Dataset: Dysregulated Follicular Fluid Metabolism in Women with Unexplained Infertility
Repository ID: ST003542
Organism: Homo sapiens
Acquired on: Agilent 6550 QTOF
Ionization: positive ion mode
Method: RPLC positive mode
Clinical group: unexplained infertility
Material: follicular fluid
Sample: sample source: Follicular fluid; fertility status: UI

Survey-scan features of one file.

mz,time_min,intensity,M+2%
227.102,7.24,2.1e3,-
294.204,7.24,2.0e3,-
464.276,7.24,2.0e3,-
526.856,7.24,2.0e3,-
261.192,7.24,1.9e3,-
469.287,7.24,1.8e3,-
265.211,7.24,1.7e3,-
341.170,7.24,1.7e3,-
185.092,7.24,1.3e3,-
157.098,7.31,4.4e3,-
297.129,7.31,4.1e3,-
597.330,7.31,2.8e3,-
447.163,7.31,2.5e3,-
386.226,7.31,2.4e3,-
265.183,7.31,2.2e3,-
229.152,7.31,2.1e3,-
395.141,7.31,2.0e3,-
496.389,7.31,1.9e3,-
356.274,7.36,7.9e3,-
281.222,7.36,6.3e3,-
209.127,7.36,6.0e3,-
412.299,7.36,5.7e3,-
313.116,7.36,5.7e3,-
244.259,7.36,5.5e3,-
114.070,7.36,4.8e3,-
362.300,7.36,4.4e3,-
434.267,7.36,3.8e3,-
171.114,7.36,3.7e3,-
210.133,7.36,3.1e3,-
400.219,7.36,2.5e3,-
406.238,7.36,2.5e3,-
148.942,7.36,2.0e3,-
337.228,7.36,1.9e3,-
567.355,7.36,1.8e3,-
278.186,7.36,1.8e3,-
477.263,7.36,1.6e3,-
459.234,7.36,1.5e3,-
268.259,7.45,9.8e3,-
237.108,7.45,8.4e3,-
388.299,7.45,8.1e3,-
273.217,7.45,7.1e3,-
256.259,7.45,6.5e3,-
713.412,7.45,6.4e3,-
357.209,7.45,4.3e3,-
335.217,7.45,2.6e3,-
386.203,7.45,2.5e3,-
411.193,7.45,2.4e3,-
214.249,7.45,2.2e3,-
430.314,7.45,2.2e3,-
391.158,7.45,2.2e3,-
327.201,7.45,2.2e3,-
255.167,7.45,2.1e3,-
223.141,7.45,2.1e3,-
311.227,7.49,9.3e3,-
159.114,7.49,6.7e3,-
269.204,7.49,4.8e3,-
173.129,7.49,4.5e3,-
153.052,7.49,3.6e3,-
428.276,7.49,3.5e3,-
357.275,7.49,3.4e3,-
410.283,7.49,3.4e3,-
129.065,7.49,3.3e3,-
379.146,7.49,3.1e3,-
382.289,7.49,2.8e3,-
143.082,7.49,2.8e3,-
579.270,7.49,2.7e3,-
337.210,7.49,2.7e3,-
538.335,7.49,2.7e3,-
241.154,7.49,2.3e3,-
274.219,7.49,2.3e3,-
197.129,7.49,2.3e3,-
169.098,7.49,2.3e3,-
304.280,7.49,2.2e3,-
167.081,7.49,2.2e3,-
429.193,7.49,2.0e3,-
882.556,7.49,1.7e3,-
153.125,7.49,1.7e3,-
536.316,7.49,1.6e3,-
491.260,7.49,1.5e3,-
629.447,7.56,7.0e3,28
457.220,7.56,6.1e3,-
201.160,7.56,3.6e3,-
392.273,7.56,3.6e3,-
280.259,7.56,3.3e3,-
187.145,7.56,3.2e3,-
125.984,7.56,3.2e3,-
163.036,7.56,3.0e3,-
373.268,7.56,2.5e3,-
271.128,7.56,2.4e3,-
183.113,7.56,2.4e3,-
441.242,7.56,2.2e3,-
211.144,7.56,2.1e3,-
429.219,7.56,2.0e3,-
139.037,7.56,2.0e3,-
239.193,7.56,2.0e3,-
308.757,7.56,1.8e3,-
358.288,7.64,9.8e3,51
258.275,7.64,7.2e3,-
141.067,7.64,6.9e3,-
239.175,7.64,5.0e3,-
215.176,7.64,4.7e3,-
464.366,7.64,4.0e3,-
454.309,7.64,3.9e3,-
155.082,7.64,3.3e3,-
667.230,7.64,3.3e3,-
513.226,7.64,3.2e3,-
161.130,7.64,3.0e3,-
213.160,7.64,3.0e3,-
199.144,7.64,2.9e3,-
227.175,7.64,2.8e3,-
489.265,7.64,2.4e3,-
631.254,7.64,2.4e3,-
586.265,7.64,2.3e3,-
304.229,7.64,1.9e3,-
254.196,7.64,1.8e3,-
389.261,7.64,1.5e3,-
145.099,7.68,9.1e3,-
432.310,7.68,7.7e3,-
371.192,7.68,6.1e3,-
336.305,7.68,5.8e3,-
291.248,7.68,5.6e3,-
472.299,7.68,5.3e3,-
148.110,7.68,5.2e3,-
607.257,7.68,4.2e3,-
608.263,7.68,4.0e3,-
147.114,7.68,3.8e3,-
430.220,7.68,3.7e3,-
271.237,7.68,3.6e3,-
142.075,7.68,3.3e3,-
374.268,7.68,2.6e3,-
361.229,7.68,2.4e3,-
388.203,7.68,2.4e3,-
189.160,7.68,2.2e3,-
308.274,7.68,2.2e3,-
514.341,7.68,2.1e3,-
309.203,7.68,1.9e3,-
225.157,7.68,1.8e3,-
328.236,7.68,1.8e3,-
223.203,7.68,1.7e3,-
431.215,7.68,1.6e3,-
151.109,7.75,8.0e3,-
131.083,7.75,5.9e3,-
449.319,7.75,4.7e3,-
325.188,7.75,4.0e3,-
505.271,7.75,3.2e3,-
149.130,7.75,3.1e3,-
450.319,7.75,2.4e3,-
495.373,7.75,2.3e3,-
165.124,7.84,9.0e3,-
394.289,7.84,6.6e3,-
345.236,7.84,5.4e3,-
501.303,7.84,4.6e3,-
283.237,7.84,4.6e3,-
259.165,7.84,3.8e3,-
431.273,7.84,2.5e3,-
245.186,7.84,2.1e3,-
466.346,7.84,2.0e3,-
269.243,7.84,1.9e3,-
591.310,7.84,1.7e3,-
259.279,7.84,1.7e3,-
135.042,7.84,1.6e3,-
399.188,7.89,8.9e3,-
380.331,7.89,6.9e3,-
253.210,7.89,5.4e3,-
133.099,7.89,5.3e3,-
352.301,7.89,4.9e3,-
315.154,7.89,4.5e3,-
143.996,7.89,4.4e3,-
534.308,7.89,4.3e3,-
242.244,7.89,3.7e3,-
283.109,7.89,2.9e3,-
343.126,7.89,2.8e3,-
237.217,7.89,2.6e3,-
258.238,7.89,2.1e3,-
335.274,7.95,9.8e3,-
457.322,7.95,7.0e3,-
257.186,7.95,7.0e3,-
338.227,7.95,5.8e3,-
293.206,7.95,5.6e3,-
339.165,7.95,3.8e3,-
325.138,7.95,3.8e3,-
301.247,7.95,3.5e3,-
469.247,7.95,3.5e3,-
195.116,7.95,3.3e3,-
327.227,7.95,3.0e3,-
177.124,7.95,3.0e3,-
384.225,7.95,2.6e3,-
215.139,7.95,2.5e3,-
473.256,7.95,2.5e3,-
255.118,7.95,1.8e3,-
346.232,7.95,1.6e3,-
447.304,8.04,1.0e4,-
447.200,8.04,7.5e3,-
371.320,8.04,7.0e3,-
293.171,8.04,6.0e3,-
502.307,8.04,2.7e3,-
514.308,8.04,2.2e3,-
301.173,8.04,2.0e3,-
458.256,8.04,1.8e3,-
227.067,8.04,1.8e3,-
387.242,8.04,1.5e3,-
408.303,8.04,1.5e3,-
379.296,8.09,8.2e3,-
401.281,8.09,7.7e3,-
179.140,8.09,6.8e3,-
476.366,8.09,5.6e3,-
330.243,8.09,4.4e3,-
492.256,8.09,4.3e3,-
452.315,8.09,4.3e3,-
480.343,8.09,3.3e3,-
370.235,8.09,2.6e3,-
221.186,8.09,2.5e3,-
175.145,8.09,2.5e3,-
535.213,8.09,2.4e3,-
164.924,8.09,2.3e3,-
488.292,8.09,2.2e3,-
400.213,8.09,2.1e3,-
137.130,8.09,2.0e3,-
189.124,8.09,2.0e3,-
151.145,8.09,1.9e3,-
347.252,8.09,1.7e3,-
207.099,8.09,1.7e3,-
472.265,8.09,1.7e3,-
108.079,8.16,7.2e3,-
424.357,8.16,5.1e3,-
355.198,8.16,5.0e3,-
453.291,8.16,3.6e3,-
175.013,8.16,3.5e3,-
388.186,8.16,3.1e3,-
457.270,8.16,3.0e3,-
135.114,8.16,2.8e3,-
478.231,8.16,2.5e3,-
295.222,8.21,9.7e3,-
277.211,8.21,7.5e3,-
317.205,8.21,6.1e3,-
400.255,8.21,5.0e3,-
346.326,8.21,4.5e3,-
235.202,8.21,3.8e3,-
339.203,8.21,3.1e3,-
301.211,8.21,2.7e3,-
388.335,8.21,2.4e3,-
217.191,8.21,2.3e3,-
284.123,8.21,2.0e3,-
442.253,8.21,2.0e3,-
557.189,8.21,2.0e3,-
395.289,8.30,7.5e3,-
243.172,8.30,6.9e3,-
311.186,8.30,6.5e3,-
433.323,8.30,6.4e3,-
303.227,8.30,6.0e3,-
269.186,8.30,5.6e3,-
592.373,8.30,5.0e3,-
435.281,8.30,3.7e3,-
450.294,8.30,2.8e3,-
511.299,8.30,2.6e3,-
298.269,8.30,2.4e3,-
343.220,8.30,2.2e3,-
452.274,8.30,2.1e3,-
293.241,8.30,2.0e3,-
261.217,8.30,2.0e3,-
393.273,8.30,1.9e3,-
330.294,8.30,1.7e3,-
414.305,8.35,8.5e3,-
383.324,8.35,7.0e3,-
462.387,8.35,6.6e3,-
492.302,8.35,5.7e3,-
423.324,8.35,5.1e3,-
193.155,8.35,4.8e3,-
427.278,8.35,4.6e3,-
272.290,8.35,4.1e3,-
590.360,8.35,3.9e3,-
340.279,8.35,3.7e3,-
207.171,8.35,3.6e3,-
284.290,8.35,3.2e3,-
352.239,8.35,3.0e3,-
490.344,8.35,2.9e3,-
536.247,8.35,2.7e3,-
576.357,8.35,2.4e3,-
562.335,8.35,2.4e3,-
259.201,8.35,2.3e3,-
329.168,8.35,2.3e3,-
474.353,8.35,2.1e3,-
389.258,8.35,2.0e3,-
351.242,8.35,2.0e3,-
381.309,8.41,8.0e3,-
342.295,8.41,5.9e3,-
366.296,8.41,3.9e3,-
350.300,8.41,3.7e3,-
305.242,8.41,3.7e3,-
583.204,8.41,3.5e3,-
700.215,8.41,3.4e3,-
467.351,8.41,2.9e3,-
412.336,8.41,2.6e3,-
307.185,8.41,2.3e3,-
249.217,8.41,2.3e3,-
256.295,8.48,8.3e3,-
253.191,8.48,8.1e3,-
417.329,8.48,8.0e3,-
583.248,8.48,7.6e3,-
540.357,8.48,7.1e3,-
522.249,8.48,4.9e3,-
321.236,8.48,4.9e3,-
329.242,8.48,4.4e3,-
364.336,8.48,4.2e3,-
368.310,8.48,4.1e3,-
386.320,8.48,4.1e3,-
457.226,8.48,4.0e3,-
266.635,8.48,4.0e3,-
458.346,8.48,3.9e3,-
585.331,8.48,3.8e3,-
702.223,8.48,3.7e3,-
489.329,8.48,3.6e3,-
384.305,8.48,3.6e3,-
574.257,8.48,3.5e3,-
175.109,8.48,3.4e3,-
537.281,8.48,3.4e3,-
583.370,8.48,3.4e3,-
488.304,8.48,3.3e3,-
341.261,8.48,3.2e3,-
372.212,8.48,2.7e3,-
311.250,8.48,2.7e3,-
488.350,8.48,2.5e3,-
449.143,8.48,2.5e3,-
532.281,8.48,2.3e3,-
568.241,8.48,2.3e3,-
333.275,8.48,2.3e3,-
444.323,8.48,2.2e3,-
251.173,8.48,2.2e3,-
552.270,8.48,2.1e3,-
327.197,8.48,2.0e3,-
365.314,8.48,2.0e3,-
337.269,8.53,9.4e3,-
609.220,8.53,8.1e3,41
344.310,8.53,7.5e3,-
442.348,8.53,7.4e3,-
422.320,8.53,7.4e3,-
299.301,8.53,7.0e3,-
726.229,8.53,6.9e3,-
728.227,8.53,6.4e3,-
361.269,8.53,6.3e3,-
441.362,8.53,5.7e3,-
585.261,8.53,5.4e3,-
584.253,8.53,5.4e3,-
411.283,8.53,5.0e3,-
476.304,8.53,4.6e3,-
385.284,8.53,4.4e3,-
408.362,8.53,4.3e3,-
363.302,8.53,4.2e3,-
429.258,8.53,3.8e3,-
448.286,8.53,3.7e3,-
441.326,8.53,3.5e3,-
418.338,8.53,3.4e3,-
524.459,8.53,3.4e3,-
335.279,8.53,3.3e3,-
355.277,8.53,3.0e3,-
704.225,8.53,3.0e3,-
299.251,8.53,2.8e3,-
652.213,8.53,2.7e3,-
493.303,8.53,2.6e3,-
487.331,8.53,2.5e3,-
449.296,8.53,2.5e3,-
498.797,8.53,2.4e3,-
457.359,8.53,2.3e3,-
307.258,8.53,2.3e3,-
415.382,8.53,2.0e3,-
270.275,8.53,1.8e3,-
524.269,8.59,9.0e3,-
528.360,8.59,8.3e3,-
594.255,8.59,7.4e3,43
476.266,8.59,7.4e3,-
281.242,8.59,7.1e3,-
504.433,8.59,6.1e3,-
566.269,8.59,5.3e3,-
300.286,8.59,4.9e3,-
324.284,8.59,4.1e3,-
444.276,8.59,3.8e3,-
370.325,8.59,3.4e3,-
548.272,8.59,3.4e3,-
323.251,8.59,3.4e3,-
658.229,8.59,3.1e3,-
624.272,8.59,3.0e3,-
378.351,8.59,2.8e3,-
348.284,8.59,2.7e3,-
227.196,8.59,2.7e3,-
372.343,8.59,2.6e3,-
296.290,8.59,2.5e3,-
514.300,8.59,2.5e3,-
612.226,8.59,2.3e3,-
483.242,8.65,8.7e3,-
443.275,8.65,7.9e3,-
585.220,8.65,5.2e3,-
425.366,8.65,4.9e3,-
582.286,8.65,3.9e3,-
538.299,8.65,3.5e3,-
443.380,8.65,3.2e3,-
634.227,8.65,2.8e3,-
507.241,8.65,2.7e3,-
678.411,8.65,2.6e3,-
995.596,8.65,2.5e3,-
618.253,8.65,2.5e3,-
